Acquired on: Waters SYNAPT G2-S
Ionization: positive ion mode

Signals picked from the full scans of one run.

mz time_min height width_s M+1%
663.452 0.57 6.2e3 5 46
271.060 0.59 2.2e5 3 12
216.138 0.61 1.9e5 7 -
202.122 0.61 2.3e4 4 -
173.083 0.61 8.7e3 4 -
172.075 0.61 7.4e3 3 -
241.048 0.61 5.7e3 3 -
186.091 0.61 4.9e3 3 -
174.091 0.61 4.6e3 5 -
188.107 0.61 4.2e3 5 20
296.258 0.61 2.4e3 4 -
233.139 0.61 2.1e3 3 -
204.138 0.61 2.1e3 3 -
255.065 0.63 1.2e6 4 13
144.084 0.63 6.5e4 3 13
285.075 0.63 4.7e4 4 13
313.070 0.63 2.9e4 4 -
199.075 0.63 7.9e3 5 -
227.070 0.63 7.1e3 3 -
119.085 0.63 4.2e3 5 -
152.062 0.63 3.8e3 3 -
181.065 0.63 3.3e3 4 -
234.149 0.64 8.4e4 4 12
335.021 0.64 9.9e3 4 -
190.122 0.64 9.6e3 4 -
175.148 0.64 9.0e3 4 -
211.169 0.64 7.5e3 4 -
193.159 0.64 7.3e3 4 -
251.161 0.64 6.8e3 4 -
121.101 0.64 6.7e3 4 -
277.046 0.64 4.5e3 4 -
329.065 0.64 3.2e3 3 -
176.107 0.64 2.8e3 5 -
192.138 0.64 2.5e3 4 -
105.070 0.64 2.5e3 4 -
293.020 0.64 2.3e3 4 -
148.076 0.64 2.3e3 4 -
230.119 0.64 2.1e3 5 -
271.060 0.68 2.5e5 4 12
191.118 0.68 6.9e4 3 -
287.055 0.68 7.5e3 4 15
309.015 0.68 4.0e3 6 -
164.070 0.68 2.3e3 4 -
124.076 0.68 2.2e3 4 -
176.070 0.68 2.2e3 5 -
123.044 0.68 2.0e3 14 -
353.031 0.69 4.4e3 4 -
250.143 0.69 2.8e3 4 -
187.123 0.69 2.8e3 6 -
246.113 0.69 2.3e3 8 -
160.077 0.69 2.3e3 5 -
134.060 0.71 2.6e5 4 7
128.107 0.71 2.2e4 3 -
106.065 0.71 1.6e4 4 -
177.102 0.71 8.4e3 4 -
110.060 0.71 5.5e3 4 -
118.065 0.71 3.7e3 5 -
116.050 0.71 2.7e3 3 -
162.055 0.73 1.9e4 3 -
257.080 0.73 4.2e3 7 -
140.071 0.73 2.7e3 6 -
315.085 0.73 2.5e3 3 -
330.068 0.73 2.1e3 5 -
196.097 0.73 1.9e3 11 -
351.016 0.75 1.4e5 6 13
285.075 0.75 3.6e4 3 15
209.128 0.75 1.3e4 4 -
301.070 0.75 1.0e4 3 -
270.052 0.75 5.4e3 7 -
152.070 0.75 4.1e3 4 -
124.043 0.75 3.7e3 4 -
215.071 0.75 3.0e3 3 -
514.533 0.75 2.9e3 5 -
190.086 0.75 2.7e3 8 -
458.471 0.75 2.4e3 5 -
127.087 0.75 2.3e3 5 -
335.021 0.76 1.3e5 4 -
122.060 0.76 4.4e4 4 -
202.016 0.76 3.3e4 4 -
144.102 0.76 7.3e3 3 -
133.086 0.76 5.2e3 4 -
108.044 0.76 4.7e3 3 -
162.091 0.76 4.2e3 4 -
166.086 0.76 3.3e3 7 -
126.055 0.76 2.6e3 5 -
149.071 0.76 2.2e3 4 -
207.112 0.76 2.1e3 4 -
234.148 0.78 1.7e4 4 -
136.062 0.78 1.4e4 6 -
123.055 0.78 1.3e4 3 -
298.200 0.78 9.2e3 3 -
219.137 0.78 8.2e3 4 -
305.156 0.78 7.8e3 3 -
215.084 0.78 6.5e3 7 -
127.039 0.78 6.3e3 5 -
268.154 0.78 5.9e3 5 -
360.146 0.78 5.8e3 3 -
321.131 0.78 5.1e3 3 -
151.112 0.78 5.0e3 4 -
283.174 0.78 4.9e3 3 -
126.022 0.78 4.8e3 3 -
220.063 0.78 4.7e3 3 -
237.123 0.78 4.1e3 4 -
174.092 0.78 4.0e3 6 -
379.168 0.78 3.8e3 4 -
198.123 0.78 3.8e3 3 -
196.170 0.78 3.5e3 3 -
261.130 0.78 3.4e3 3 -
191.107 0.78 3.3e3 4 -
237.148 0.78 3.1e3 5 -
149.096 0.78 3.1e3 7 -
226.179 0.78 3.0e3 3 -
211.108 0.78 2.9e3 3 -
342.137 0.78 2.9e3 3 -
265.155 0.78 2.9e3 4 -
177.127 0.78 2.8e3 4 -
242.175 0.78 2.8e3 4 -
121.064 0.78 2.7e3 4 -
189.102 0.78 2.7e3 6 -
133.101 0.78 2.7e3 5 -
205.122 0.78 2.7e3 5 -
235.132 0.78 2.6e3 5 -
145.101 0.78 2.6e3 5 -
231.140 0.78 2.5e3 4 -
137.096 0.78 2.5e3 5 -
221.153 0.78 2.5e3 5 -
235.107 0.78 2.4e3 6 -
297.139 0.78 2.4e3 8 -
223.132 0.78 2.3e3 3 -
326.195 0.78 2.3e3 3 -
263.163 0.78 2.2e3 7 -
189.127 0.78 2.2e3 4 -
178.087 0.78 2.2e3 4 -
216.139 0.78 2.2e3 7 -
163.112 0.78 2.2e3 10 -
209.153 0.78 2.1e3 3 -
277.105 0.78 2.1e3 5 -
135.116 0.78 2.1e3 6 -
302.105 0.78 2.1e3 5 -
228.159 0.78 2.0e3 6 -
233.153 0.78 2.0e3 4 -
135.080 0.78 2.0e3 5 -
137.060 0.78 2.0e3 5 -
159.117 0.78 2.0e3 6 -
197.129 0.78 2.0e3 6 -
400.268 0.80 1.0e4 4 -
245.095 0.80 7.0e3 5 -
278.136 0.80 6.6e3 5 -
411.183 0.80 5.2e3 5 -
256.154 0.80 4.2e3 6 -
402.284 0.80 4.1e3 4 -
266.137 0.80 3.3e3 13 -
358.258 0.80 3.1e3 5 -
412.141 0.80 2.9e3 5 -
239.139 0.80 2.9e3 6 -
244.154 0.80 2.5e3 7 -
330.227 0.80 2.4e3 5 -
167.081 0.80 2.2e3 11 -
394.149 0.80 2.2e3 4 -
166.122 0.80 2.1e3 11 -
226.144 0.80 2.0e3 7 -
376.220 0.80 2.0e3 4 -
310.162 0.81 2.4e4 4 14
398.252 0.81 8.6e3 4 -
345.187 0.81 2.9e3 4 -
188.074 0.84 2.1e4 7 -
264.121 0.84 4.5e3 6 -
142.069 0.84 2.6e3 6 -
242.138 0.84 2.4e3 8 -
136.039 0.86 3.4e4 21 -
153.066 0.86 1.8e4 22 9
360.362 0.86 1.7e4 7 -
211.119 0.86 4.9e3 34 -
303.131 0.86 2.0e3 7 -
332.331 0.88 2.8e4 8 23
374.253 0.88 1.5e4 5 18
154.050 0.88 7.9e3 20 8
270.170 0.88 5.7e3 12 22
252.159 0.88 4.8e3 13 -
253.155 0.88 2.1e3 14 -
308.146 0.88 2.0e3 8 -
372.237 0.88 2.0e3 9 23
297.144 0.91 2.3e3 11 20
832.239 0.96 3.2e3 16 -
142.086 1.00 3.2e3 16 15
758.220 1.01 5.4e3 12 70
137.043 1.01 2.6e3 22 -
684.201 1.03 6.2e3 10 60
514.533 1.03 5.3e3 11 46
610.182 1.05 3.4e3 11 57
181.097 1.05 2.5e3 16 18
458.471 1.07 5.6e3 9 39
486.502 1.07 3.3e3 11 39
298.097 1.08 3.0e3 6 -
140.071 1.08 2.9e3 16 -
136.062 1.08 2.3e3 10 -
167.093 1.11 9.6e3 22 11
154.086 1.11 3.2e3 18 18
175.048 1.13 2.8e3 9 -
150.055 1.15 1.1e4 11 -
172.040 1.15 3.4e3 18 -
250.024 1.15 2.4e3 10 -
289.115 1.15 2.3e3 23 16
167.081 1.15 2.2e3 13 -
140.082 1.18 8.8e3 27 8
182.080 1.18 2.5e3 18 -
122.071 1.18 2.1e3 26 -
246.133 1.23 2.3e3 27 -
317.038 1.25 2.4e3 10 11
175.126 1.28 1.3e4 6 12
139.098 1.30 2.2e3 30 -
194.118 1.35 2.5e3 5 -
235.119 1.40 6.8e3 16 15
197.128 1.40 4.4e3 6 21
251.091 1.40 2.3e3 10 -
154.097 1.41 1.3e4 7 9
321.059 1.41 4.0e3 13 19
299.952 1.41 3.6e3 18 10
324.059 1.41 2.4e3 12 26
112.087 1.41 2.3e3 8 -
310.163 1.41 2.2e3 9 -
136.087 1.41 2.1e3 36 -
121.065 1.43 4.7e3 4 -
252.120 1.43 4.3e3 24 26
311.073 1.43 4.1e3 11 17
327.047 1.43 3.4e3 11 17
246.023 1.43 2.8e3 14 -
283.978 1.43 2.4e3 17 18
208.095 1.43 2.0e3 11 -
150.077 1.45 1.9e3 31 -
136.062 1.47 1.3e4 17 -
130.086 1.47 3.0e3 16 16
255.066 1.47 2.2e3 7 -
360.362 1.48 6.3e4 73 24
304.299 1.48 4.4e3 82 25
184.097 1.48 4.1e3 8 12
151.061 1.48 3.0e3 29 -
316.211 1.48 3.0e3 21 20
240.268 1.48 2.4e3 74 -
334.337 1.48 2.4e3 75 16
155.081 1.48 2.3e3 14 15
268.104 1.50 7.6e3 37 14
332.331 1.53 9.2e4 75 22
144.081 1.59 7.3e3 4 -
284.331 1.70 2.0e3 95 26
139.050 1.79 3.6e4 23 6
188.074 1.87 2.2e3 9 -
184.064 1.92 4.6e3 29 16
222.019 1.93 2.8e3 30 -
142.086 1.95 3.6e3 35 -
114.066 1.97 7.3e4 30 4
130.123 2.04 1.7e4 7 8
112.112 2.04 4.0e3 9 9
112.050 2.09 7.2e3 29 8
258.108 2.09 3.2e3 8 21
137.046 2.09 2.8e3 17 8
166.072 2.11 6.9e4 13 7
144.044 2.11 2.7e3 23 -
121.065 2.12 3.8e3 6 12
366.154 2.12 2.4e3 25 32
275.109 2.12 2.3e3 19 -
149.046 2.14 4.9e3 13 -
316.211 2.14 2.6e3 31 23
124.050 2.14 2.0e3 13 -
190.050 2.16 7.1e3 23 -
269.074 2.16 4.3e3 8 19
166.086 2.16 2.6e3 8 -
300.217 2.16 2.3e3 10 -
377.144 2.25 3.0e3 52 -
146.118 2.27 2.1e3 10 -
126.066 2.31 3.7e3 20 9
180.088 2.31 2.1e3 23 -
200.128 2.39 6.6e3 8 15
139.050 2.39 2.3e3 23 -
317.094 2.43 2.5e3 27 -
686.199 2.45 3.3e3 45 46
610.182 2.47 3.3e3 78 -
758.219 2.49 6.9e3 61 65
832.238 2.51 4.8e3 42 73
684.200 2.52 6.3e3 59 67
152.070 2.54 2.1e3 36 -
297.144 2.56 2.1e3 15 21
279.133 2.58 2.1e3 17 13
130.122 2.61 9.0e3 8 10
112.112 2.61 5.2e3 8 8
159.051 2.63 5.2e3 20 -
176.077 2.64 3.2e3 17 -
334.121 2.66 4.5e3 14 11
492.164 2.66 2.3e3 18 18
126.022 2.72 1.9e3 38 -
447.091 2.76 3.5e3 63 -
130.065 2.79 4.8e3 8 13
338.049 2.81 2.7e3 18 -
170.081 2.83 2.6e3 16 15
150.091 2.84 4.5e3 17 12
340.046 2.90 2.1e3 18 -
448.049 2.91 2.2e3 18 -
444.055 2.93 3.1e3 17 42
138.055 2.95 1.1e4 36 -
446.052 2.95 3.5e3 18 -
499.055 2.96 2.5e3 18 -
160.133 2.99 5.7e3 15 8
147.044 3.06 6.9e3 9 12
116.107 3.06 3.5e3 18 -
177.102 3.08 1.0e4 16 14
150.077 3.08 5.5e3 7 10
146.060 3.08 4.2e3 16 -
310.164 3.08 3.1e3 16 -
149.107 3.10 1.4e4 16 11
175.123 3.10 3.5e3 18 -
119.049 3.10 2.1e3 11 -
279.133 3.11 4.2e3 18 25
245.113 3.11 3.4e3 11 18
124.075 3.11 3.0e3 16 10
251.139 3.11 2.6e3 18 -
192.102 3.11 2.0e3 16 -
297.143 3.13 3.6e3 10 16
319.126 3.15 6.8e3 7 13
316.211 3.15 6.1e3 14 18
263.139 3.15 3.2e3 20 20
335.100 3.15 2.8e3 6 16
280.165 3.20 3.4e3 16 21
366.153 3.20 3.0e3 9 27
137.046 3.20 2.6e3 24 -
257.079 3.20 2.4e3 43 22
266.138 3.23 3.9e3 16 21
237.123 3.26 3.2e3 17 -
116.107 3.36 1.1e4 8 8
149.059 3.36 2.3e3 35 -
477.224 3.38 3.2e3 6 21
189.052 3.42 2.6e3 37 -
374.253 3.45 2.6e3 7 18
447.090 3.63 4.0e3 9 19
271.059 3.63 3.9e3 9 -
685.202 3.63 2.1e3 19 -
807.169 3.72 1.9e3 10 31
257.080 3.80 2.2e3 10 20
282.119 3.83 7.0e3 8 15
150.077 3.85 7.8e3 10 8
206.044 3.85 7.5e3 22 13
132.102 3.85 6.3e3 13 -
110.060 3.85 2.9e3 19 -
120.081 3.85 2.6e3 8 16
158.117 3.94 3.2e5 28 6
165.102 3.94 1.1e4 15 11
301.211 3.94 6.2e3 8 15
196.073 3.94 6.2e3 10 8
180.099 3.94 5.4e3 11 9
315.227 3.94 2.2e3 8 19
182.057 3.99 1.1e4 14 9
166.084 3.99 9.7e3 16 9
285.075 4.00 5.7e3 9 16
461.106 4.00 3.8e3 8 24
287.196 4.02 1.0e4 15 15
146.107 4.04 3.3e3 21 -
431.096 4.07 5.6e4 8 20
255.065 4.07 5.5e4 8 13
118.086 4.07 2.4e4 16 6
202.118 4.08 6.6e3 15 10
279.133 4.10 2.3e3 13 -
144.102 4.12 7.2e5 20 6
162.055 4.12 5.7e3 8 10
181.060 4.12 2.6e3 9 -
184.097 4.12 1.9e3 9 17
220.117 4.14 6.7e3 9 14
202.107 4.14 2.6e3 9 18
171.076 4.14 2.2e3 9 -
112.075 4.17 2.1e3 8 -
330.059 4.19 4.4e3 10 -
447.091 4.19 2.8e3 8 24
257.080 4.20 2.1e4 7 15
108.011 4.20 7.3e3 9 5
271.059 4.20 4.6e3 9 -
433.111 4.20 2.6e3 7 18
126.022 4.22 5.8e4 8 3
501.064 4.22 2.7e4 6 13
251.036 4.22 2.5e4 6 6
376.050 4.22 2.4e4 6 9
626.078 4.22 2.2e4 6 21
751.092 4.22 2.2e4 6 33
813.599 4.22 6.4e3 5 50
688.585 4.22 6.3e3 5 68
751.592 4.22 3.2e3 5 65
689.085 4.22 2.4e3 5 56
558.125 4.22 2.1e3 7 23
773.073 4.24 3.8e3 8 23
340.101 4.24 2.5e3 5 -
139.050 4.24 2.4e3 5 -
226.144 4.24 2.0e3 26 -
148.133 4.26 3.4e4 3 -
303.070 4.26 2.8e3 11 13
132.101 4.26 2.1e3 4 -
242.185 4.26 2.0e3 3 -
127.039 4.27 9.1e3 17 9
104.107 4.29 2.6e4 7 6
126.091 4.31 1.0e4 4 -
130.122 4.34 3.2e3 7 -
195.113 4.34 2.4e3 5 11
116.107 4.34 2.3e3 4 -
176.164 4.35 4.8e4 3 9
